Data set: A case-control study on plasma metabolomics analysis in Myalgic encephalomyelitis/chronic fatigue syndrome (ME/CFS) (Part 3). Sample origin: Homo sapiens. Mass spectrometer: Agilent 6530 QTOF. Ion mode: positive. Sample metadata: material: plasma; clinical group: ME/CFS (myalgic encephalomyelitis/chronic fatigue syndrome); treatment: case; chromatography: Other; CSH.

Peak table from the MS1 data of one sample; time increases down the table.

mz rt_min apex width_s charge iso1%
153.131 3.34 2.8e3 11 - -
814.070 3.34 2.4e3 2 - -
769.544 3.35 5.5e3 2 2 93
146.151 3.35 3.4e3 5 - -
153.137 3.35 3.3e3 10 - -
747.531 3.36 7.1e3 3 2 123
551.928 3.37 6.1e3 83 - -
548.927 3.37 4.3e3 21 - -
430.375 3.37 2.8e3 4 - -
614.418 3.37 2.5e3 7 - -
536.917 3.38 2.4e3 10 - -
139.122 3.39 8.1e3 29 - -
254.241 3.39 2.3e3 6 - -
195.122 3.39 6.9e3 7 - -
606.973 3.39 4.7e3 14 - -
258.098 3.39 4.4e3 3 - -
146.154 3.40 6.0e3 18 - -
302.143 3.40 3.3e3 5 - -
276.195 3.40 3.0e3 4 - -
592.948 3.40 3.0e3 4 - -
138.906 3.40 2.7e3 12 - -
1344.957 3.40 2.5e3 2 - -
206.091 3.41 3.4e3 8 - -
1300.916 3.41 3.0e3 1 1 73
152.048 3.41 2.5e3 8 - -
567.420 3.42 6.7e3 3 - -
256.818 3.42 2.6e3 23 - -
167.033 3.43 5.8e3 4 - -
429.241 3.43 4.0e3 3 - -
1256.900 3.43 3.7e3 3 1 71
635.988 3.43 2.7e3 2 - -
261.147 3.44 9.9e3 3 - -
691.419 3.44 7.2e3 3 1 61
437.337 3.44 5.8e3 4 - -
1212.873 3.44 4.3e3 3 1 72
449.336 3.44 3.1e3 3 - -
136.069 3.44 2.9e3 10 - -
390.285 3.44 2.4e3 14 - -
1168.845 3.45 5.5e3 4 1 64
371.316 3.46 6.7e3 4 1 31
258.100 3.46 4.3e3 11 - -
481.273 3.46 3.1e3 2 - -
272.266 3.46 3.0e3 2 - -
750.560 3.46 2.5e3 35 - -
1124.823 3.47 6.7e3 3 1 71
276.196 3.47 2.5e3 5 - -
425.445 3.49 9.8e3 3 1 26
1080.795 3.49 7.7e3 3 1 68
166.104 3.49 3.2e3 4 - -
254.245 3.49 2.7e3 6 - -
205.189 3.49 3.3e3 7 - -
206.089 3.49 2.8e3 6 - -
560.953 3.49 2.7e3 3 - -
352.246 3.49 2.6e3 8 - -
1036.768 3.50 9.3e3 3 1 67
360.316 3.50 3.2e3 4 - -
214.088 3.50 3.2e3 7 - -
506.400 3.51 4.5e3 3 - -
200.074 3.51 4.2e3 12 - -
390.355 3.51 3.7e3 2 - -
636.460 3.52 1.1e4 3 - -
992.743 3.52 1.1e4 2 1 54
426.201 3.53 4.1e3 26 - -
166.100 3.53 4.0e3 9 - -
242.124 3.53 3.5e3 8 - -
152.054 3.53 2.5e3 7 - -
269.248 3.53 2.4e3 7 - -
352.250 3.53 2.3e3 2 - -
483.374 3.54 1.1e4 3 2 50
239.149 3.54 2.7e3 13 - -
153.131 3.54 3.5e3 5 - -
381.295 3.54 3.1e3 6 - -
302.143 3.54 2.4e3 4 - -
460.431 3.54 2.4e3 11 - -
214.193 3.55 6.7e3 20 - -
461.362 3.55 3.5e3 4 - -
520.880 3.55 3.3e3 5 - -
524.879 3.56 2.9e3 11 - -
924.007 3.56 2.6e3 7 - -
196.864 3.56 2.3e3 16 - -
695.145 3.57 4.2e3 42 1 34
165.113 3.57 3.2e3 7 - -
414.265 3.57 2.7e3 4 - -
135.083 3.58 6.2e3 72 - -
451.460 3.58 4.0e3 3 - -
199.172 3.58 2.4e3 3 - -
693.527 3.59 2.7e3 4 - -
364.356 3.59 6.7e3 3 1 36
560.947 3.59 3.2e3 12 - -
195.122 3.61 6.6e3 28 - -
228.108 3.62 4.2e3 16 - -
566.432 3.62 3.8e3 3 - -
568.425 3.62 3.4e3 4 1 47
217.106 3.62 2.6e3 4 - -
545.922 3.62 2.3e3 6 - -
647.512 3.64 1.0e4 4 1 34
369.350 3.64 3.6e3 2 - -
136.069 3.64 3.4e3 7 - -
350.250 3.64 3.3e3 8 - -
254.239 3.64 2.4e3 6 - -
